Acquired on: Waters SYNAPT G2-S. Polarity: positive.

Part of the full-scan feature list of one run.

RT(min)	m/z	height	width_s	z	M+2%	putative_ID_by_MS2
2.81	176.071	3.5e4	25	-	-	C10H10NO2+
2.81	177.128	3.4e4	13	-	-
2.81	429.211	2.7e4	17	-	-	C21H33O9+
2.81	411.201	2.4e4	24	-	-
2.81	383.131	1.3e4	74	-	-
2.81	199.022	1.2e4	17	-	-
2.81	159.118	9.0e3	17	-	-
2.81	217.159	8.8e3	17	-	-
2.81	126.023	5.3e3	12	-	-
2.89	121.029	5.6e4	20	-	-
2.89	445.145	1.7e4	17	-	-
2.89	407.095	1.6e4	29	-	-
2.89	209.081	1.4e4	25	-	-
2.94	483.147	1.0e4	49	-	-
2.94	397.110	7.4e3	12	-	-
2.94	307.115	5.8e3	25	-	-
2.94	304.155	4.2e3	20	-	-
3.00	279.131	2.4e5	28	-	-
3.00	257.150	2.0e5	24	-	-	C12H21N2O4+
3.00	272.186	1.4e5	15	-	-
3.00	130.050	2.5e4	15	-	-
3.00	344.207	1.4e4	15	-	-
3.00	137.060	1.4e4	15	-	-
3.00	301.113	9.7e3	24	-	-
3.00	129.067	9.6e3	20	-	-
3.00	359.131	8.7e3	12	-	-
3.00	221.079	6.2e3	12	-	-
3.00	109.065	6.0e3	15	-	-
3.00	111.081	4.2e3	28	-	-
3.08	459.125	3.2e4	13	-	-	C19H27N2O7S2+
3.08	239.089	3.2e4	25	-	-
3.08	423.162	1.4e4	13	1	-
3.08	217.159	8.4e3	25	-	-
3.08	316.212	4.8e3	24	-	-
3.14	469.168	7.4e3	17	-	-
3.14	399.126	7.3e3	25	-	-
3.14	453.208	5.5e3	44	-	-
3.14	467.153	4.8e3	12	-	-
3.14	151.076	4.4e3	17	-	-
3.22	261.110	8.1e4	13	-	-
3.22	203.107	3.3e4	17	-	-
3.22	157.102	2.5e4	21	-	-
3.22	191.070	1.2e4	25	-	-
3.22	175.112	1.1e4	17	-	-
3.22	463.157	1.0e4	25	-	-
3.22	425.141	9.2e3	17	1	-
3.22	449.178	5.2e3	17	-	-
3.22	129.070	4.2e3	13	-	-
3.22	142.078	4.1e3	20	-	-
3.22	265.144	4.1e3	28	-	-
3.28	269.149	1.1e4	13	-	-
3.28	107.050	5.2e3	17	-	-
3.36	272.186	5.4e4	28	-	-
3.36	330.228	1.9e4	15	1	-
3.36	345.152	1.8e4	20	-	-
3.36	188.071	6.0e3	20	-	-
3.36	130.066	4.2e3	20	-	-
3.36	251.126	4.1e3	40	-	-
3.42	284.186	7.3e4	17	-	-
3.42	437.142	1.0e4	17	-	-
3.42	473.199	8.9e3	20	-	-
3.42	387.162	6.6e3	20	-	-
3.42	335.148	6.0e3	20	-	-
3.42	277.105	4.6e3	37	-	-
3.42	287.147	4.6e3	28	-	-
3.48	385.147	4.4e4	15	1	-
3.48	403.136	2.5e4	15	1	4
3.48	462.233	1.1e4	24	1	-
3.48	209.116	6.7e3	15	-	-
3.56	346.222	2.9e4	17	-	-
3.56	330.137	1.0e4	33	-	-
3.56	411.199	8.4e3	17	1	-
3.56	221.079	6.2e3	17	-	-
3.56	450.176	5.2e3	28	-	-
3.56	181.086	4.5e3	28	-	-
3.61	225.110	1.4e4	17	-	-
3.69	170.061	2.6e5	13	-	-
3.69	316.212	6.1e3	17	-	-
3.75	483.146	1.7e4	15	1	-
3.75	443.128	1.0e4	17	1	-
3.75	267.122	9.0e3	17	1	-
3.75	393.117	7.0e3	13	-	-
3.75	394.034	5.3e3	17	1	-
3.75	189.091	5.1e3	25	-	-
3.75	317.137	4.9e3	32	-	-
3.75	295.152	4.2e3	20	-	-
3.83	363.144	5.5e5	15	1	2	C19H23O7+
3.83	819.303	6.9e4	12	1	10
3.83	345.133	3.8e4	15	1	-
3.83	281.117	2.3e4	15	1	-
3.83	327.123	2.0e4	15	1	-
3.83	271.133	1.9e4	15	1	-
3.83	253.123	1.5e4	15	1	-
3.83	199.112	1.4e4	15	-	-
3.83	210.054	1.3e4	15	2	-
3.83	219.060	1.2e4	15	2	-
3.83	400.127	1.2e4	12	2	-
3.83	227.107	1.1e4	15	-	-
3.83	835.269	1.1e4	29	1	-
3.83	283.132	9.6e3	15	-	-
3.83	171.117	8.3e3	15	-	-
3.83	377.090	8.0e3	15	-	-
3.83	302.196	7.3e3	20	-	-
3.83	344.242	7.3e3	12	-	-
3.83	608.210	6.3e3	24	-	-
3.83	237.127	5.4e3	15	-	-
3.83	309.112	5.4e3	12	-	-
3.83	274.201	4.5e3	29	-	-
3.83	328.212	4.3e3	15	-	-
3.89	383.131	6.3e4	17	-	-
3.89	407.167	4.7e4	25	-	-
3.89	417.115	2.3e4	25	1	-
3.89	131.050	2.1e4	16	-	-
3.89	259.094	1.7e4	17	-	-
3.89	103.055	1.3e4	12	-	-
3.89	451.095	1.2e4	20	-	-
3.89	387.162	9.9e3	12	-	-
3.89	207.100	6.5e3	20	-	-
3.89	425.143	6.3e3	17	-	-
3.89	481.130	4.6e3	12	-	-
3.95	433.110	1.3e4	20	-	-
3.95	233.117	4.6e3	24	-	-
4.03	617.216	6.4e4	20	2	-
4.03	418.138	4.3e4	20	-	-
4.03	317.138	3.8e4	20	1	-
4.03	321.117	1.6e4	17	-	-
4.03	816.796	1.2e4	20	-	-
4.03	841.284	9.8e3	29	1	16
4.03	130.076	7.5e3	29	-	-
4.03	440.127	6.9e3	17	-	-
4.03	181.102	5.8e3	13	-	-
4.03	223.112	5.0e3	20	-	-
4.03	409.635	4.8e3	25	-	-
4.03	261.079	4.5e3	22	-	-
4.09	421.146	2.0e6	13	1	3
4.09	159.117	7.1e5	13	1	1	C12H15+
4.09	245.115	4.9e5	13	1	-
4.09	205.123	4.1e5	13	1	2
4.09	117.071	2.5e5	13	1	-
4.09	163.076	2.4e5	13	1	2	C10H11O2+
4.09	381.154	1.2e5	13	1	-
4.09	416.191	7.4e4	13	-	-	C19H30NO9+
4.09	107.050	5.4e4	13	-	-
4.09	115.055	5.0e4	17	1	-
4.09	147.081	4.5e4	13	-	-
4.09	131.086	4.3e4	13	1	-
4.09	380.206	4.2e4	13	-	-
4.09	177.128	4.0e4	17	-	-
4.09	129.070	3.9e4	13	-	-
4.09	177.091	3.5e4	13	-	-
4.09	299.128	3.3e4	13	1	-
4.09	119.086	2.7e4	13	-	-
4.09	128.062	2.4e4	17	-	-
4.09	183.117	1.8e4	13	-	-
4.09	459.196	1.7e4	13	-	-
4.09	187.112	1.7e4	13	-	-
4.09	439.121	1.2e4	13	-	-
4.09	169.101	1.1e4	13	-	-
4.09	201.128	1.0e4	13	-	-
4.09	335.149	1.0e4	13	-	-
4.09	105.070	1.0e4	17	-	-
4.09	141.019	9.8e3	29	-	-
4.09	116.061	9.4e3	17	-	-
4.09	263.106	9.2e3	13	-	-
4.09	157.101	8.9e3	13	-	-
4.09	399.164	8.1e3	17	-	-
4.09	452.075	7.9e3	22	1	-
4.09	144.093	7.7e3	13	-	-
4.09	155.086	6.9e3	17	-	-
4.09	135.081	6.8e3	17	-	-
4.09	255.138	6.3e3	13	-	-
4.09	143.086	6.2e3	20	-	-
4.09	141.070	6.1e3	17	-	-
4.09	145.065	6.0e3	17	-	-
4.09	153.070	4.7e3	17	-	-
4.09	688.180	4.4e3	17	-	-
4.09	142.078	4.4e3	13	-	-
4.09	225.127	4.4e3	13	-	-
4.09	434.066	4.3e3	13	-	-
4.09	823.283	4.0e3	20	-	-
4.17	833.280	1.2e4	17	1	-
4.17	849.248	5.7e3	20	-	-
4.23	435.126	1.8e6	17	1	7
4.23	395.133	8.2e5	17	1	3
4.23	191.107	6.5e5	17	1	1
4.23	847.261	3.2e5	17	-	-
4.23	377.123	1.3e5	17	1	-
4.23	359.112	9.4e4	17	1	-
4.23	219.102	8.2e4	17	-	-	C13H15O3+
4.23	495.183	7.3e4	17	-	-
4.23	145.102	7.2e4	17	1	-	C11H13+
4.23	451.099	6.4e4	12	-	-
4.23	331.118	3.6e4	17	1	-
4.23	197.081	2.6e4	20	-	-
4.23	303.122	2.4e4	17	1	-
4.23	417.114	2.1e4	17	-	-
4.23	349.128	2.0e4	17	1	-
4.23	226.049	1.9e4	17	2	-
4.23	430.170	1.7e4	17	-	-
4.23	265.105	1.6e4	13	-	-
4.23	161.060	1.6e4	25	-	-
4.23	313.107	1.5e4	17	-	-
4.23	317.069	1.4e4	17	-	-
4.23	333.131	9.0e3	15	-	-
4.23	391.069	8.0e3	12	-	-
4.23	341.101	7.8e3	17	-	-
4.23	201.091	6.1e3	20	-	-
4.23	455.189	5.8e3	25	-	-
4.23	133.065	5.6e3	20	-	-
4.23	174.100	5.0e3	17	-	-
4.23	159.038	4.6e3	12	-	-
4.23	279.158	4.2e3	25	-	-
4.23	257.117	4.2e3	25	-	-
4.23	197.130	4.2e3	13	-	-
4.31	457.107	5.0e3	32	-	-
4.37	306.137	5.2e3	16	-	-
4.43	369.152	2.7e5	12	1	-	C16H26NaO8+
4.43	271.165	2.0e5	12	-	-
4.43	130.050	3.8e4	12	-	-
4.43	125.097	1.6e4	24	-	-
4.43	295.152	9.2e3	20	-	-
4.43	433.110	7.5e3	29	-	-
4.43	253.155	6.5e3	36	-	-
4.51	435.126	1.6e6	13	1	-	C19H24NaO10+
4.51	219.102	7.7e5	13	1	-	C13H15O3+
4.51	191.107	4.0e5	13	1	-
4.51	177.128	2.1e5	13	1	-
4.51	145.102	1.6e5	13	1	-	C11H13+
4.51	159.117	1.5e5	13	1	-
4.51	117.070	1.4e5	13	1	-
4.51	430.171	1.1e5	13	1	4
4.51	451.099	9.7e4	17	1	10
4.51	163.076	9.6e4	13	1	-	C10H11O2+
4.51	429.172	7.2e4	17	-	-
4.51	311.149	6.7e4	16	1	-	C16H23O6+
4.51	173.096	6.3e4	13	1	-
4.51	254.139	3.6e4	17	1	-
4.51	115.055	3.5e4	13	-	-
4.51	847.260	3.4e4	17	1	29
4.51	107.050	3.4e4	13	-	-
4.51	237.112	3.1e4	13	1	-
4.51	119.086	2.8e4	13	-	-
4.51	611.157	2.4e4	25	-	-
4.51	129.068	2.2e4	17	-	-
4.51	473.176	1.8e4	17	-	-
4.51	223.133	1.8e4	13	-	-
4.51	205.122	1.8e4	13	-	-
4.51	265.143	1.8e4	12	-	-
4.51	155.086	1.7e4	13	1	-
4.51	135.117	1.7e4	17	1	-
4.51	638.185	1.5e4	20	2	-
4.51	107.086	1.4e4	17	-	-
4.51	128.063	1.4e4	13	-	-
4.51	131.086	1.2e4	13	-	-
4.51	153.128	1.1e4	22	-	-
4.51	149.133	9.7e3	17	-	-
4.51	105.070	9.6e3	17	-	-
4.51	247.133	9.4e3	12	-	-
4.51	335.149	8.6e3	17	-	-
4.51	275.127	8.2e3	25	-	-
4.51	116.060	8.1e3	20	-	-
4.51	130.078	7.7e3	17	-	-
4.51	283.154	7.6e3	22	-	-
4.51	399.164	7.3e3	25	-	-
4.51	141.019	7.2e3	17	-	-
4.51	413.143	6.8e3	17	-	-
4.51	143.086	6.3e3	17	-	-
4.51	249.148	6.1e3	20	-	-
4.51	118.066	5.0e3	17	-	-
4.51	195.139	4.3e3	25	-	-
4.51	231.138	4.2e3	32	-	-
4.57	259.094	4.5e5	17	1	-
4.57	421.147	2.3e5	13	1	-
4.57	245.115	5.3e4	13	1	-
4.57	275.060	4.9e4	17	1	-
4.57	256.085	2.6e4	20	-	-
4.57	432.117	1.2e4	17	1	-
4.57	409.183	1.1e4	17	-	-
4.57	466.055	8.4e3	17	1	-
4.57	233.153	5.6e3	20	-	-
4.57	253.142	5.2e3	22	-	-
4.57	509.162	5.0e3	22	-	-
4.57	211.170	4.4e3	25	-	-
4.57	261.081	4.3e3	20	-	-
4.65	457.107	6.1e3	17	1	-
4.65	281.076	5.3e3	17	-	-
4.71	369.152	2.9e5	12	1	3	C16H26NaO8+
4.71	293.138	1.6e4	17	1	-
4.71	193.120	6.8e3	32	-	-
4.71	333.131	5.4e3	17	-	-
4.79	193.062	1.5e4	17	-	-
4.79	385.123	1.3e4	17	-	-
4.79	391.133	1.2e4	25	-	-
4.79	184.057	7.0e3	25	-	-
4.79	457.204	6.8e3	42	-	-
4.79	419.131	5.8e3	20	-	-
4.79	286.201	5.5e3	29	-	-
4.79	431.122	4.6e3	25	-	-
4.91	433.110	1.5e4	15	-	-
4.91	121.065	1.3e4	15	-	-
4.91	217.086	7.8e3	12	-	-
4.91	411.198	4.7e3	15	-	-
5.04	369.152	4.6e4	16	1	-
5.04	267.121	1.8e4	25	1	-
5.04	276.160	1.4e4	16	-	-
5.04	151.076	5.0e3	32	-	-
5.04	193.121	4.3e3	16	-	-
5.18	421.147	9.0e4	16	1	3
5.18	159.118	1.6e4	16	1	-
5.18	177.128	1.3e4	16	1	-	C12H17O+
5.18	303.086	1.3e4	13	-	-
5.18	245.115	1.2e4	16	1	-
5.18	437.118	8.0e3	25	1	-
5.18	117.070	7.7e3	16	-	-
5.18	403.136	6.1e3	20	-	-
5.18	443.128	5.2e3	16	-	-
5.26	450.176	2.8e4	12	-	-	C22H28NO9+
5.32	407.164	7.8e3	12	1	-
5.32	429.173	4.9e3	12	-	-
5.37	286.201	7.4e5	12	1	-
5.37	227.128	2.3e4	12	-	-
5.37	249.110	5.1e3	16	-	-
5.37	433.182	4.4e3	20	-	-
5.37	235.170	4.3e3	15	-	-
5.51	463.157	3.9e4	12	-	-	C21H28NaO10+
5.51	151.076	1.4e4	12	-	-
5.51	247.133	7.4e3	17	-	-
5.59	299.128	8.3e3	13	-	-
5.65	421.147	3.1e5	17	1	-
5.65	363.144	1.0e5	17	1	3	C19H23O7+
5.65	159.117	8.1e4	17	1	-
5.65	437.119	1.2e4	17	-	-
5.65	403.136	1.1e4	17	1	-
5.65	443.129	9.5e3	20	1	-
5.65	281.117	7.1e3	17	1	-
5.65	345.134	6.0e3	17	-	-
5.65	327.123	5.4e3	17	-	-
5.65	199.112	5.2e3	17	-	-
5.65	253.122	4.4e3	20	-	-
5.65	401.178	4.4e3	20	-	-
5.65	377.091	4.2e3	17	-	-
5.73	407.167	3.0e4	20	-	-
5.73	328.212	9.3e3	17	-	-
5.79	286.201	2.2e4	17	-	-
5.79	130.051	6.4e3	12	-	-
5.79	425.141	4.4e3	33	-	-
5.85	267.121	1.0e4	29	-	-
5.85	125.097	4.4e3	24	-	-
5.93	421.146	1.0e6	17	1	-
5.93	245.115	4.4e5	17	-	-
5.93	159.117	2.9e5	17	1	-
5.93	205.123	1.6e5	17	-	-
5.93	117.070	9.4e4	17	-	-
5.93	163.076	9.1e4	17	-	-
5.93	437.120	8.0e4	17	-	-
5.93	107.050	2.1e4	20	-	-
5.93	115.055	2.1e4	17	-	-
5.93	131.086	1.8e4	17	-	-
5.93	147.080	1.6e4	17	-	-
5.93	129.070	1.6e4	17	-	-
5.93	177.091	1.3e4	20	-	-
5.93	130.065	1.1e4	37	-	-
5.93	119.086	1.1e4	17	-	-
5.93	128.062	1.0e4	17	-	-
5.93	299.128	9.1e3	17	-	-
5.93	381.153	8.7e3	25	-	-
5.93	187.112	7.7e3	20	-	-
5.93	183.117	6.7e3	17	-	-
5.99	333.131	2.8e5	20	-	-
5.99	450.175	6.8e4	29	1	-	C22H28NO9+
5.99	293.138	6.7e4	12	-	-
5.99	469.203	2.8e4	29	-	-
5.99	313.216	2.7e4	29	1	-
5.99	295.205	2.2e4	22	-	-
5.99	191.107	1.9e4	17	-	-
5.99	145.102	1.2e4	17	-	-
5.99	173.097	1.1e4	17	-	-
5.99	247.133	6.8e3	17	-	-
5.99	283.205	6.4e3	25	-	-
5.99	372.237	5.0e3	17	-	-
5.99	431.187	4.1e3	29	-	-
6.07	278.175	4.8e5	17	1	-	C16H24NO3+
6.07	330.228	3.1e5	17	1	4	C17H32NO5+
6.07	454.207	1.8e5	17	-	-
6.07	288.217	9.1e4	17	1	-
6.07	476.189	7.7e4	29	-	-
6.07	369.152	2.4e4	25	-	-
6.07	435.198	1.9e4	17	1	-
6.07	463.157	1.3e4	12	-	-
6.07	165.091	8.1e3	17	-	-
6.07	201.164	7.2e3	17	-	-
6.07	229.143	6.8e3	25	-	-
6.07	151.076	6.1e3	17	-	-
6.07	435.162	6.1e3	22	-	-
6.07	411.199	5.8e3	29	-	-
6.07	201.127	4.7e3	49	1	-
6.13	455.188	1.5e4	17	1	-
6.13	501.229	1.1e4	20	-	-
6.13	453.208	7.6e3	29	-	-
6.13	269.190	7.0e3	54	-	-
